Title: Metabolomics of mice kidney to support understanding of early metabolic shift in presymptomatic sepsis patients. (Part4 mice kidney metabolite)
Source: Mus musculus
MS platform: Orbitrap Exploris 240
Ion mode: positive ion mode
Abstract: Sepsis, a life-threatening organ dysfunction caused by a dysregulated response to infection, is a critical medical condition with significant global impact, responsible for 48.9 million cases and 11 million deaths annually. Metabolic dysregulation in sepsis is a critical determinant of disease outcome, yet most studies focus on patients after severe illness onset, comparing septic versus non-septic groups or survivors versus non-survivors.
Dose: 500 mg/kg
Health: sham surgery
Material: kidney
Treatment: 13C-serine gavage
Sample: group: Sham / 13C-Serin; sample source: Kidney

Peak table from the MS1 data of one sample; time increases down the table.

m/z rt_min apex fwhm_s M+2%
209.154 8.01 1.2e6 3 -
213.149 8.01 2.7e5 11 -
369.384 8.01 2.6e5 18 -
339.215 8.01 2.3e5 3 -
213.185 8.01 2.3e5 14 -
307.188 8.01 2.1e5 4 -
153.127 8.01 1.7e5 5 -
183.174 8.01 1.6e5 20 -
228.269 8.02 7.0e5 4 -
490.265 8.02 3.6e5 3 -
285.206 8.02 2.5e5 7 -
295.190 8.03 4.2e5 5 -
446.238 8.03 3.9e5 3 -
318.281 8.03 3.8e5 3 -
355.246 8.03 3.1e5 3 -
267.195 8.03 2.4e5 20 -
198.185 8.04 5.8e5 3 -
299.062 8.04 3.2e5 10 -
238.141 8.04 2.3e5 3 -
287.233 8.04 1.9e5 3 -
99.044 8.05 1.6e5 5 -
288.290 8.07 9.2e5 6 -
227.201 8.07 6.5e5 3 -
384.274 8.07 3.0e5 5 -
217.122 8.07 2.7e5 6 -
701.063 8.07 2.7e5 3 -
210.185 8.07 2.4e5 3 -
437.194 8.08 7.9e5 3 -
119.086 8.08 7.4e5 3 -
446.254 8.08 7.2e5 3 -
184.170 8.08 3.6e5 3 -
281.138 8.08 3.4e5 3 -
319.175 8.08 3.1e5 3 -
217.106 8.08 1.9e5 33 -
196.170 8.08 1.6e5 70 -
302.269 8.09 1.5e6 3 -
249.206 8.09 1.4e6 4 -
341.305 8.09 4.1e5 12 -
173.153 8.09 3.3e5 4 -
251.173 8.09 2.6e5 3 -
115.112 8.09 2.4e5 3 -
376.298 8.10 6.7e5 20 -
359.316 8.10 6.2e5 13 -
616.177 8.10 5.5e5 3 -
219.138 8.10 5.4e5 4 -
254.212 8.10 5.1e5 3 -
620.363 8.10 4.0e5 3 -
271.188 8.10 3.2e5 5 -
272.222 8.10 2.8e5 3 -
397.271 8.10 2.2e5 8 -
230.248 8.11 8.5e5 3 -
225.091 8.11 2.1e5 3 -
267.157 8.11 1.6e5 6 -
214.253 8.12 5.3e5 3 -
283.188 8.12 3.1e5 3 -
225.128 8.12 2.8e5 3 -
281.247 8.12 1.8e5 57 -
331.217 8.13 3.3e5 3 -
226.217 8.13 1.6e5 3 -
249.146 8.14 9.7e5 3 -
129.055 8.14 7.1e5 3 -
189.112 8.14 6.9e5 3 -
706.329 8.14 5.2e5 3 -
430.347 8.14 4.4e5 3 -
143.070 8.14 4.3e5 3 -
253.180 8.14 4.3e5 6 -
200.237 8.14 3.3e5 3 -
111.044 8.14 3.0e5 3 -
377.301 8.14 2.5e5 16 -
209.154 8.15 1.5e6 3 -
135.117 8.15 3.9e5 4 -
253.141 8.15 3.7e5 4 -
177.127 8.15 3.6e5 4 -
153.127 8.15 3.5e5 3 -
149.132 8.15 2.6e5 3 -
219.174 8.15 2.5e5 7 -
294.183 8.15 1.9e5 3 -
221.117 8.16 1.2e6 3 -
278.209 8.16 1.2e6 4 -
290.269 8.16 1.1e6 3 -
135.080 8.16 1.0e6 3 -
310.235 8.16 9.3e5 3 -
277.180 8.16 8.9e5 3 -
149.096 8.16 5.2e5 3 -
294.206 8.16 3.9e5 3 -
201.128 8.16 3.9e5 3 -
149.060 8.16 2.6e5 3 -
239.200 8.16 2.4e5 4 -
221.190 8.16 1.7e5 4 -
272.258 8.16 1.6e5 3 -
387.193 8.17 4.0e5 2 -
182.009 8.17 2.0e5 5 -
347.125 8.22 1.5e6 4 -
311.128 8.22 5.7e5 3 -
223.075 8.22 3.4e5 3 -
451.353 8.22 2.9e5 3 -
356.186 8.22 2.7e5 3 -
363.100 8.22 2.3e5 6 -
217.162 8.22 1.7e5 9 -
230.248 8.23 5.2e5 3 -
149.023 8.24 1.5e6 4 -
129.127 8.24 3.2e5 3 -
177.055 8.25 6.7e5 3 -
203.143 8.25 4.0e5 4 -
251.127 8.25 3.5e5 3 -
237.079 8.25 2.2e5 4 -
579.863 8.26 1.4e6 3 -
239.162 8.26 1.0e6 5 -
111.117 8.26 9.4e5 5 -
623.890 8.26 8.9e5 4 -
304.300 8.26 7.6e5 3 -
263.082 8.26 5.7e5 4 -
619.528 8.26 3.0e5 59 -
251.047 8.26 2.2e5 81 -
200.173 8.26 1.6e5 13 -
337.075 8.27 1.4e6 3 -
229.143 8.27 8.2e5 3 -
135.117 8.27 4.1e5 3 -
99.008 8.27 3.2e5 3 -
343.209 8.27 2.7e5 3 -
346.135 8.27 2.7e5 3 -
173.078 8.27 1.8e5 40 -
296.220 8.27 1.7e5 3 -
491.309 8.29 1.6e6 3 -
288.290 8.29 1.5e6 3 -
315.093 8.29 1.2e6 3 -
469.296 8.29 1.2e6 3 -
299.062 8.29 9.1e5 3 -
224.062 8.29 7.8e5 3 -
447.283 8.29 7.1e5 4 -
332.120 8.29 7.1e5 3 -
225.061 8.29 6.6e5 3 -
298.082 8.29 6.1e5 3 -
744.454 8.29 5.9e5 3 -
430.888 8.29 5.1e5 3 -
425.270 8.29 4.9e5 3 -
299.078 8.29 4.5e5 3 -
832.506 8.29 4.0e5 3 -
432.885 8.29 3.6e5 3 -
452.870 8.29 3.0e5 3 -
428.892 8.29 2.6e5 3 -
353.049 8.29 2.4e5 3 -
454.867 8.29 1.8e5 3 -
268.227 8.30 6.4e5 4 -
700.428 8.30 5.5e5 3 -
656.401 8.30 5.3e5 3 -
290.209 8.30 2.3e5 5 -
243.195 8.31 1.9e5 11 -
689.428 8.32 5.4e5 3 -
325.201 8.32 5.2e5 4 -
337.271 8.32 4.0e5 13 -
711.441 8.32 2.2e5 7 -
288.922 8.32 1.6e5 54 -
645.401 8.33 1.4e6 3 -
667.414 8.33 7.9e5 4 -
185.154 8.33 4.3e5 3 -
167.143 8.33 3.5e5 3 -
567.364 8.33 3.2e5 3 -
267.157 8.33 2.5e5 3 -
279.195 8.33 2.3e5 3 -
149.132 8.33 2.1e5 3 -
153.127 8.34 3.3e5 4 -
249.183 8.35 1.1e6 3 -
209.190 8.35 8.2e5 4 -
191.179 8.35 7.5e5 4 -
310.201 8.35 6.6e5 3 -
237.185 8.35 2.8e5 10 -
265.179 8.35 1.8e5 5 -
294.206 8.36 1.0e6 3 -
920.559 8.36 7.0e5 3 -
221.117 8.36 4.8e5 4 -
272.258 8.36 4.6e5 3 -
964.585 8.36 3.3e5 3 -
315.157 8.36 3.1e5 3 -
277.180 8.36 2.5e5 5 -
832.506 8.37 1.4e6 3 -
876.532 8.37 1.0e6 3 -
211.169 8.37 4.5e5 8 -
288.253 8.37 3.1e5 4 -
307.248 8.37 2.5e5 6 -
460.781 8.37 2.3e5 11 -
416.757 8.37 2.3e5 3 -
231.159 8.38 1.6e6 3 -
175.096 8.38 7.9e5 3 -
403.257 8.38 7.6e5 3 -
269.173 8.38 5.0e5 3 -
101.023 8.38 4.7e5 3 -
119.034 8.38 4.0e5 3 -
253.141 8.38 3.3e5 3 -
698.264 8.38 2.9e5 48 -
392.243 8.38 2.8e5 3 -
394.743 8.38 2.2e5 3 -
115.039 8.38 2.1e5 5 -
278.888 8.38 1.7e5 44 -
157.086 8.38 1.7e5 3 -
568.348 8.39 1.4e6 3 -
524.322 8.39 8.5e5 3 -
480.296 8.39 6.5e5 3 -
436.270 8.39 4.3e5 3 -
367.257 8.42 4.7e5 3 -
